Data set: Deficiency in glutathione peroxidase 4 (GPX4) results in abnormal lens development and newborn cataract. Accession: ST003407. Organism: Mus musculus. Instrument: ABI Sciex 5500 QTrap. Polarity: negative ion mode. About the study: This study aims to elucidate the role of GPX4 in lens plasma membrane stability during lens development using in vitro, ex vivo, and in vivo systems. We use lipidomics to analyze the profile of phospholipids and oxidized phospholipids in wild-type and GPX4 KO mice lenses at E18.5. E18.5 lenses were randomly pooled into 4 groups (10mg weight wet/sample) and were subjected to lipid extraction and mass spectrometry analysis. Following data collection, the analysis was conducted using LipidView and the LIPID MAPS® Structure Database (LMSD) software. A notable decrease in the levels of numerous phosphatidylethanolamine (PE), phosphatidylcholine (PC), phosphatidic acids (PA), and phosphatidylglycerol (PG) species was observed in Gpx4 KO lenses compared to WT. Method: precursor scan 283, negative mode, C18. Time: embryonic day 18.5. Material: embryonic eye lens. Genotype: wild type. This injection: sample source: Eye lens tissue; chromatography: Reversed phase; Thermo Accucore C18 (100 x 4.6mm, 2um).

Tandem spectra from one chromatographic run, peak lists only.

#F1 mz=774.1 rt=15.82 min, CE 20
304.3 25
329.0 27
372.2 34
475.9 24
510.0 28
569.9 27
588.0 26
633.9 27
649.9 28
673.8 43
693.9 29
733.9 47
753.8 28
773.8 100

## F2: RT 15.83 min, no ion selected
406.7 43
470.5 14
676.7 100
833.1 57

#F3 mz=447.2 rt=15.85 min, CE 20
303.0 31
317.0 41
318.9 19
321.0 14
323.0 21
341.0 14
347.0 20
359.0 36
367.0 31
387.0 33
401.0 20
406.9 17
426.9 40
446.9 100

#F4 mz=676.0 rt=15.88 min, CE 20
401.9 17
403.9 16
430.0 19
451.9 32
515.9 19
535.9 19
556.0 20
575.9 21
595.9 26
612.0 16
615.9 38
635.9 30
655.9 33
675.9 100

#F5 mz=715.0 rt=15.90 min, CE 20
311.0 40
329.0 39
431.0 47
450.9 42
476.9 42
490.9 40
530.9 68
550.9 40
570.9 53
594.9 61
614.8 36
674.9 48
694.8 59
714.9 100

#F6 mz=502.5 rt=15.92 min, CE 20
291.0 20
299.0 25
319.0 45
331.0 35
333.0 20
339.0 22
359.0 43
377.0 22
378.9 39
402.9 29
422.9 46
442.9 72
462.9 67
482.9 100

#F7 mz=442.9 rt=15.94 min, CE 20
299.0 14
315.0 14
319.0 18
322.9 12
337.0 14
339.0 18
343.0 21
354.9 9
363.0 36
382.9 25
397.0 9
402.9 29
422.9 41
442.9 100

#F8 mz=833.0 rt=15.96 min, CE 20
281.2 33
309.3 44
335.0 21
377.0 18
421.0 17
435.0 25
588.9 26
628.9 19
646.9 19
694.8 17
752.8 30
772.5 100
773.5 31
832.8 51

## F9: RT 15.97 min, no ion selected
410.8 100
448.8 50
516.4 31
556.0 25
586.6 38
758.0 56
833.4 75

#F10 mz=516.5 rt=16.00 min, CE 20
305.0 92
311.0 49
348.9 56
353.0 89
368.9 66
371.0 50
372.9 96
392.9 68
396.9 68
416.9 60
436.9 100
456.9 65
476.9 60
496.9 96

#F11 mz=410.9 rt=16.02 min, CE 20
267.0 5
301.0 5
302.9 14
305.0 8
307.0 14
311.0 15
322.9 11
331.0 30
343.0 9
351.0 42
363.0 10
371.0 28
390.9 40
410.9 100

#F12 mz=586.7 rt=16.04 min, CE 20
362.9 24
399.0 25
400.9 19
402.9 45
405.1 20
442.9 49
459.0 22
482.9 22
486.9 43
506.9 35
526.9 43
546.9 28
566.9 40
586.9 100

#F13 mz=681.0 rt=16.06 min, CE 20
354.9 18
410.9 27
412.9 22
476.9 24
496.9 24
514.9 20
516.9 21
520.9 23
560.9 35
580.9 22
600.9 36
640.9 31
660.9 37
680.9 100

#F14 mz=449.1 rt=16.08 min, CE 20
301.0 11
305.0 41
322.9 12
325.1 19
329.0 16
341.0 17
345.0 26
349.0 18
368.9 34
381.0 10
389.0 39
408.9 42
428.9 39
448.9 100

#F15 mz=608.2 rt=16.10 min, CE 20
355.1 17
363.9 18
404.0 17
435.1 26
459.9 22
488.0 29
507.9 22
519.9 22
527.9 29
547.9 33
568.0 17
587.9 82
608.0 100
608.5 25

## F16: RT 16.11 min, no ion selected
516.0 80
584.5 27
738.8 100

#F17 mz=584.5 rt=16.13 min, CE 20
339.0 51
357.0 43
372.9 46
379.0 43
381.0 69
389.0 46
401.0 42
438.9 54
440.9 62
460.9 46
464.9 52
484.9 55
544.9 100
564.9 82

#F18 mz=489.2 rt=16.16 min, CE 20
301.0 8
315.0 9
343.0 13
345.0 14
349.0 10
362.9 13
365.0 16
369.0 13
388.9 18
408.9 25
428.9 32
448.9 31
468.9 28
489.0 100

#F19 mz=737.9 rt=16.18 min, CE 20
324.0 48
353.9 35
407.0 35
414.1 36
560.0 36
577.9 40
613.9 40
617.9 33
637.9 53
657.9 35
677.9 33
697.8 32
717.9 32
737.9 100

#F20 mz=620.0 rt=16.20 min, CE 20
330.1 16
384.0 13
415.9 15
435.9 26
455.9 20
475.9 13
495.9 19
499.9 29
519.9 19
539.9 19
559.9 23
579.9 38
599.9 30
619.9 100

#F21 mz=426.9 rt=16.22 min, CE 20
301.0 8
303.0 15
307.0 13
319.0 12
323.0 11
327.0 14
339.0 10
341.0 10
343.0 14
347.0 33
366.9 35
386.9 34
406.9 55
427.0 100

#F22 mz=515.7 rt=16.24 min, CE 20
312.1 14
318.0 10
330.1 13
331.9 11
352.0 24
390.0 9
391.9 16
396.0 11
416.0 19
436.0 20
455.9 46
475.9 10
495.9 34
516.0 100

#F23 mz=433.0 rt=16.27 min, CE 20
172.1 14
214.2 14
269.0 11
307.0 22
329.0 27
333.0 16
349.0 10
353.0 39
365.0 13
372.9 24
392.9 38
405.2 11
412.9 30
432.9 100

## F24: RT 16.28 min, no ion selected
432.2 100

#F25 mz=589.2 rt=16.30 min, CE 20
317.0 19
325.0 28
365.0 28
367.0 28
385.0 39
401.0 24
428.9 24
468.9 31
489.0 20
508.9 40
528.9 52
548.9 38
568.9 36
588.9 100

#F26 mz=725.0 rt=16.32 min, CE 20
358.9 25
412.9 27
432.9 24
481.0 34
500.9 58
521.0 34
528.9 24
540.8 54
624.9 39
644.9 51
664.9 41
684.9 64
704.8 32
724.9 100

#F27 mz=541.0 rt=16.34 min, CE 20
356.9 26
370.9 22
376.9 31
392.9 21
397.1 28
412.9 18
414.9 31
416.9 24
441.0 23
460.9 21
480.9 33
500.9 39
520.9 48
540.9 100

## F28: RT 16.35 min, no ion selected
403.5 8
427.1 100

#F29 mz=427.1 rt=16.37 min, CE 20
281.0 7
287.0 8
303.0 9
307.1 9
321.0 11
323.0 13
327.0 11
341.0 9
347.0 23
367.0 35
387.0 25
406.9 40
407.5 9
426.9 100

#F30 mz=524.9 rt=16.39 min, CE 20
321.0 25
340.9 24
359.0 23
361.0 27
376.9 20
380.9 32
401.0 21
405.0 23
424.9 34
444.9 52
464.9 37
484.9 35
504.9 39
524.9 100
